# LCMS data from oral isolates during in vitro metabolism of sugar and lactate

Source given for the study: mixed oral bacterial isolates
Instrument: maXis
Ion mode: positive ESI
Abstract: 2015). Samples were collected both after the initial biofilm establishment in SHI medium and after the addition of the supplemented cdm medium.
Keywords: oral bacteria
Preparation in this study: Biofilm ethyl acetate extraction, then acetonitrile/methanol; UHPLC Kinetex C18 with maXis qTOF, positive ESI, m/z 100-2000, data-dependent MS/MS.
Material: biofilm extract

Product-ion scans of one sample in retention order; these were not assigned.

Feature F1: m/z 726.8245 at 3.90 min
strong (>10%): 155.119, 170.140, 171.075, 260.122, 271.117, 273.113, 301.113, 369.204, 372.149, 493.098, 541.749, 577.266, 601.179, 630.643, 641.611, 723.372, 723.645, 726.821

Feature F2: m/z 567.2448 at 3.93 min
strong (>10%): 143.116, 155.082, 162.964, 195.113, 297.193, 314.133, 334.269, 355.124, 387.001, 410.130, 472.005, 490.291, 500.893, 514.999, 521.759, 531.207, 560.893, 564.295

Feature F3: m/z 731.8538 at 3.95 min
strong (>10%): 131.001, 173.093, 174.095, 268.128, 316.145, 489.727, 521.214, 550.252, 587.277, 595.293, 622.027, 640.296, 644.013, 645.791, 694.348, 697.340, 728.381, 731.855

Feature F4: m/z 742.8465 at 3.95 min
strong (>10%): 173.096, 339.676, 364.958, 415.197, 436.135, 475.783, 544.258, 562.299, 575.538, 580.773, 610.806, 612.272, 623.035, 631.313, 678.811, 705.970, 738.897, 742.842

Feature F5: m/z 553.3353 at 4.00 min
strong (>10%): 155.079, 187.102, 195.113, 200.137, 200.180, 201.145, 228.131, 229.154, 286.181, 290.989, 325.184, 326.208, 327.207, 390.143, 396.197, 423.682, 528.275, 553.336

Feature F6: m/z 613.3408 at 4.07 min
strong (>10%): 155.116, 171.076, 173.094, 177.104, 227.106, 306.139, 332.118, 381.209, 472.161, 482.256, 499.059, 509.589, 509.721, 510.224, 536.232, 608.584, 611.765, 613.339

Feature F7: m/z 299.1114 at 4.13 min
strong (>10%): 134.978, 144.079, 163.995, 182.906, 195.062, 239.135, 252.121, 257.244, 258.251, 297.142, 299.110
weak (<10%): 111.116, 139.146, 144.063, 151.039, 213.073, 262.148, 281.110

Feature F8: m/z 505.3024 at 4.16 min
strong (>10%): 130.089, 136.076, 139.092, 151.049, 198.060, 209.096, 229.154, 230.162, 231.156, 234.126, 260.101, 261.906, 305.036, 314.984, 321.202, 368.911, 402.772, 500.555

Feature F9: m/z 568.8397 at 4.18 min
strong (>10%): 213.087, 226.119, 230.114, 339.200, 468.244, 568.837
weak (<10%): 129.104, 133.062, 198.127, 228.170, 229.172, 231.117, 311.208, 340.194, 356.225, 440.245, 469.248, 564.300

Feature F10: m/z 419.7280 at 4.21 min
strong (>10%): 155.081, 183.148, 213.087, 214.098, 217.131, 230.114, 231.114, 245.128, 257.125, 337.221, 365.217, 366.219
weak (<10%): 127.084, 184.149, 246.126, 254.142, 283.950, 399.212

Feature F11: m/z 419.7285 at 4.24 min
strong (>10%): 120.080, 127.086, 155.082, 177.101, 183.151, 190.993, 213.085, 230.113, 231.115, 252.128, 311.662, 335.174, 337.216, 357.175, 365.215, 366.210, 377.013, 378.177

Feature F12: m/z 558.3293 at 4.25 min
strong (>10%): 149.101, 212.181, 263.140, 264.150, 301.162, 326.201, 327.213, 336.109, 345.108, 360.192, 361.196, 362.964, 363.097, 432.084, 445.199, 462.220, 469.553, 503.225

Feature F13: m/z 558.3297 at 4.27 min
strong (>10%): 263.138, 264.137, 360.193, 361.195
weak (<10%): 126.051, 167.119, 169.131, 226.114, 327.222, 333.164, 352.172, 361.037, 408.685, 430.150, 445.226, 490.203, 515.247, 537.265

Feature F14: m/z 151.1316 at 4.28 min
strong (>10%): 120.081, 132.001, 134.095, 135.104, 136.107, 151.130
weak (<10%): 91.051, 93.070, 118.066, 119.070, 121.973, 122.096, 130.996, 132.977, 133.034, 133.084, 134.844, 148.113

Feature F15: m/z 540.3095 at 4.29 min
strong (>10%): 183.114, 195.116, 200.139, 211.142, 215.138, 216.142, 228.134, 244.134, 294.177, 300.017, 308.198, 359.194, 382.065, 409.246, 426.273, 426.742, 537.292, 540.308

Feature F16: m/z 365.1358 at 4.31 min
strong (>10%): 116.070, 166.977, 177.078, 281.043, 365.134
weak (<10%): 135.029, 146.059, 147.074, 215.119, 253.977, 279.018, 302.089, 315.245, 327.226, 339.204, 341.239, 363.021, 363.197

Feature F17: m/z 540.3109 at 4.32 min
strong (>10%): 155.082, 195.114, 200.138, 211.138, 215.138, 226.150, 228.130, 229.150, 272.091, 292.141, 316.182, 345.888, 368.200, 409.243, 417.755, 436.114, 444.248, 509.715

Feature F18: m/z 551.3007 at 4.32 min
strong (>10%): 178.099, 200.138, 215.138, 228.138, 229.154, 249.147, 326.207, 327.205, 341.163, 351.011, 397.839, 437.729, 438.231, 452.685, 469.117, 484.768, 538.322, 551.297

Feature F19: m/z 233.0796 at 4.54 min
strong (>10%): 117.057, 215.127, 233.079
weak (<10%): 95.085, 101.950, 112.993, 118.069, 125.090, 134.007, 146.975, 157.077, 158.962, 193.996, 201.082, 207.147, 212.940, 215.040, 216.132

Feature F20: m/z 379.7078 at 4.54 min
strong (>10%): 102.058, 118.087, 143.118, 171.114, 199.109, 211.104, 217.135, 227.100, 229.117, 245.129, 245.158, 246.129, 268.168, 295.191, 298.151, 321.164, 326.167, 344.177

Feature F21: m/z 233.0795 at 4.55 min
strong (>10%): 233.078
weak (<10%): 101.950, 109.096, 116.047, 117.059, 137.994, 143.993, 149.011, 169.072, 174.079, 177.086, 184.995, 186.110, 189.018, 200.143, 215.129, 220.757, 231.097

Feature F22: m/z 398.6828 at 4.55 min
strong (>10%): 222.941, 256.090, 271.933, 275.129, 277.120, 288.925, 297.107, 301.048, 306.010, 336.941, 344.088, 356.998, 360.032, 377.029, 377.693, 382.684, 391.700, 398.679

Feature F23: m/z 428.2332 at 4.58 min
strong (>10%): 153.022, 164.023, 177.012, 177.133, 212.010, 212.152, 215.008, 220.062, 259.028, 265.163, 271.051, 287.151, 356.945, 409.071, 414.876, 426.130, 426.731, 428.227

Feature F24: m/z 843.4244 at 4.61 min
strong (>10%): 149.018, 203.102, 221.008, 221.038, 225.074, 349.153, 449.000, 449.279, 450.511, 451.945, 488.547, 513.609, 643.999, 653.893, 660.434, 744.355, 768.884, 843.414

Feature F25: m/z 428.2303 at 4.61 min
strong (>10%): 122.958, 211.126, 212.001, 244.041, 248.130, 251.139, 259.044, 283.115, 296.151, 328.671, 344.361, 351.011, 365.216, 381.157, 381.668, 384.207, 426.244, 428.234

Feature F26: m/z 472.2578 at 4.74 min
strong (>10%): 172.061, 224.006, 229.164, 247.109, 257.097, 283.987, 299.000, 345.718, 382.123, 390.139, 409.478, 413.187, 436.181, 444.869, 456.283, 469.241, 469.764, 472.253

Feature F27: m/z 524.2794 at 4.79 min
strong (>10%): 171.150, 199.142, 425.208, 425.709, 426.210, 524.276
weak (<10%): 126.051, 159.110, 267.111, 285.111, 376.194, 392.080, 405.709, 426.718, 429.659, 455.272, 461.920, 522.619

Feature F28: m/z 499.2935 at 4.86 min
strong (>10%): 120.082, 123.015, 140.078, 146.097, 184.052, 203.065, 239.011, 243.148, 254.103, 267.104, 279.118, 284.950, 296.987, 337.036, 400.725, 402.239, 481.185, 499.289

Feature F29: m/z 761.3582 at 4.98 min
strong (>10%): 183.151, 202.006, 216.142, 326.222, 333.982, 340.168, 373.120, 416.044, 445.885, 458.944, 509.046, 549.009, 555.965, 579.311, 609.891, 636.976, 651.387, 761.359

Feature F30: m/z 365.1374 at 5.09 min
strong (>10%): 155.079, 177.131, 178.009, 178.048, 184.017, 192.965, 205.940, 221.121, 251.118, 271.068, 280.123, 284.994, 285.054, 312.108, 321.106, 334.080, 335.128, 365.133

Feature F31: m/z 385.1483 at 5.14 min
strong (>10%): 146.103, 154.080, 178.011, 209.013, 210.893, 213.072, 273.044, 273.116, 290.083, 294.076, 301.224, 301.999, 313.209, 330.912, 351.020, 355.004, 361.154, 385.146

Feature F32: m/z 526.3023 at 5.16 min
strong (>10%): 141.097, 158.083, 168.077, 181.095, 198.079, 215.139, 239.166, 255.151, 292.981, 311.100, 312.166, 353.955, 391.454, 395.230, 428.060, 485.548, 495.607, 526.304

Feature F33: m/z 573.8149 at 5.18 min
strong (>10%): 171.147, 426.216, 474.742, 475.245, 475.743, 573.809
weak (<10%): 173.162, 199.143, 227.096, 296.200, 344.183, 358.220, 376.681, 464.252, 474.100, 495.217, 562.847, 568.698

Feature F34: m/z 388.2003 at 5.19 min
strong (>10%): 171.153, 194.078, 217.123, 230.097, 256.119, 262.728, 267.118, 273.080, 281.093, 297.141, 298.213, 299.104, 309.008, 320.142, 329.003, 340.179, 368.670, 386.189

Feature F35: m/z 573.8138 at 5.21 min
strong (>10%): 171.150, 474.741, 475.243, 475.749, 476.248, 573.814
weak (<10%): 107.054, 136.070, 199.141, 217.134, 298.206, 337.249, 349.964, 378.185, 393.840, 426.214, 487.273, 500.314

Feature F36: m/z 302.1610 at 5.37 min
strong (>10%): 97.067, 116.057, 127.973, 130.930, 149.018, 184.036, 226.935, 234.023, 235.786, 246.981, 264.108, 295.970, 300.266, 300.288, 302.160
weak (<10%): 96.079, 153.078, 188.141

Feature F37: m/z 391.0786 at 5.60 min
strong (>10%): 149.026, 165.976, 166.989, 240.053, 247.059, 249.075, 258.075, 262.077, 276.977, 279.088, 313.139, 328.989, 333.062, 345.074, 350.903, 368.085, 389.246, 391.078

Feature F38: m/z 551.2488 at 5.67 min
strong (>10%): 134.085, 195.010, 251.135, 305.091, 309.134, 337.201, 364.204, 420.148, 423.989, 438.162, 440.945, 470.968, 492.603, 505.232, 533.248, 548.072, 548.212, 551.245

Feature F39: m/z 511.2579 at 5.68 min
strong (>10%): 130.065, 165.057, 211.144, 227.118, 254.005, 255.112, 256.114, 283.105, 284.112, 315.157, 336.960, 380.159, 382.676, 419.176, 429.655, 430.109, 466.032, 494.250

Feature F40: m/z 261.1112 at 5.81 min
strong (>10%): 259.145, 261.111
weak (<10%): 123.119, 138.945, 154.931, 159.050, 166.980, 167.907, 186.982, 187.990, 201.059, 204.964, 209.038, 217.120, 240.053, 240.976, 245.080, 258.286

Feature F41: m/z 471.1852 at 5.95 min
strong (>10%): 107.005, 168.971, 254.980, 260.938, 261.109, 281.095, 299.917, 346.985, 364.251, 385.140, 399.202, 428.353, 471.180
weak (<10%): 136.074, 207.935, 275.004, 284.326, 305.899

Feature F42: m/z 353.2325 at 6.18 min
strong (>10%): 95.042, 147.081, 174.944, 205.951, 213.008, 216.973, 227.043, 308.941, 316.186, 331.129, 333.149, 351.227, 353.229
weak (<10%): 247.955, 253.105, 279.058, 317.216, 351.160

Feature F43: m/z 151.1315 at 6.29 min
strong (>10%): 120.081, 134.096, 135.104, 136.107, 151.132
weak (<10%): 89.966, 93.068, 103.054, 106.065, 107.074, 116.990, 120.058, 122.061, 122.097, 135.958, 137.116, 148.103

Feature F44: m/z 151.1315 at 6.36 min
strong (>10%): 134.097, 135.105, 136.108, 151.132
weak (<10%): 119.050, 120.080, 136.129, 148.110

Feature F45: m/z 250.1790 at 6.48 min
strong (>10%): 125.079, 148.021, 160.124, 165.008, 169.953, 207.015, 211.987, 221.035, 250.178
weak (<10%): 100.990, 114.918, 116.060, 156.951, 162.979, 205.004, 211.144, 231.140, 233.129

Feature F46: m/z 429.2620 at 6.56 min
strong (>10%): 127.086, 193.994, 197.998, 202.926, 216.955, 221.026, 241.019, 255.021, 264.075, 280.027, 336.102, 376.163, 387.244, 404.271, 426.830, 429.261
weak (<10%): 307.087, 337.274

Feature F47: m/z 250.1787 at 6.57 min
strong (>10%): 101.990, 136.049, 204.045, 241.127, 250.177
weak (<10%): 123.121, 144.053, 151.056, 175.073, 191.976, 194.003, 198.102, 207.112, 209.064, 211.914, 220.027, 226.069, 228.058

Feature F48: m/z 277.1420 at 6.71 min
strong (>10%): 169.095, 201.046, 219.056, 233.065, 277.141
weak (<10%): 115.950, 139.076, 143.092, 147.120, 161.980, 168.924, 183.046, 218.168, 234.090, 234.913, 237.982, 253.970, 254.148

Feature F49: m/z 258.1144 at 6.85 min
strong (>10%): 96.935, 100.990, 103.052, 108.043, 132.035, 136.075, 137.083, 148.972, 150.089, 152.068, 153.071, 169.069, 178.120, 194.114, 211.120, 220.999, 228.112, 258.111

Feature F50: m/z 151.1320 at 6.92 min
strong (>10%): 120.081, 134.097, 135.104, 136.107, 151.131
weak (<10%): 91.051, 118.064

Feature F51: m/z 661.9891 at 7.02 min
strong (>10%): 266.968, 337.113, 412.455, 462.986, 497.034, 513.483, 528.061, 531.079, 559.151, 594.561, 597.564, 602.028, 614.007, 618.158, 620.183, 651.529, 659.136, 659.984

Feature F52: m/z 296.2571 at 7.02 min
strong (>10%): 97.067, 149.135, 151.105, 163.007, 172.984, 178.001, 208.955, 239.227, 253.055, 257.002, 257.244, 273.139, 279.275, 281.040, 283.059, 296.256
weak (<10%): 193.061, 202.938

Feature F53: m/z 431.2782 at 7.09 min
strong (>10%): 419.131, 431.275
weak (<10%): 188.026, 211.990, 215.975, 245.155, 285.108, 297.111, 299.211, 317.993, 318.309, 323.117, 326.931, 341.090, 374.856, 391.080, 411.130, 424.129

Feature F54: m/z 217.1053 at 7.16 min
strong (>10%): 127.890, 128.985, 131.008, 142.971, 159.083, 172.108, 203.014, 217.103
weak (<10%): 155.012, 174.993, 192.995, 213.104, 215.113

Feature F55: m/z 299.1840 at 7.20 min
strong (>10%): 148.075, 170.018, 180.080, 186.099, 249.018, 299.182
weak (<10%): 95.083, 112.991, 125.094, 137.128, 146.052, 155.074, 166.980, 187.001, 239.239, 257.021, 263.090, 283.266

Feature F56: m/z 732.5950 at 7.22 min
strong (>10%): 115.041, 131.003, 341.211, 384.261, 525.863, 581.492, 589.551, 602.033, 621.000, 639.878, 643.502, 644.010, 656.012, 674.144, 688.278, 692.330, 730.568, 732.589

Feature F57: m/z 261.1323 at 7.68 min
strong (>10%): 104.065, 222.184, 238.941, 257.165, 259.083, 261.130
weak (<10%): 110.969, 130.999, 163.109, 177.942, 185.036, 193.012, 201.065, 202.864, 224.054, 236.949, 241.025, 242.086

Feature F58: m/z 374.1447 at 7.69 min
strong (>10%): 138.064, 187.037, 196.113, 202.027, 205.035, 220.027, 242.960, 244.085, 254.088, 289.968, 316.105, 330.181, 337.994, 338.997, 339.232, 348.012, 357.288, 374.141

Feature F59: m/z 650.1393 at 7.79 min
strong (>10%): 330.948, 509.133, 527.154, 529.165, 542.139, 543.145, 555.149, 556.161, 570.175, 575.118, 589.148, 590.140, 591.120, 592.162, 615.170, 617.192, 648.161, 650.135

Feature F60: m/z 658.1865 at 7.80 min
strong (>10%): 557.161, 558.165, 616.175, 617.179, 618.177
weak (<10%): 287.840, 314.793, 461.929, 555.165, 556.161, 559.159, 602.976, 609.493, 615.172, 619.182, 634.180, 635.189, 656.164
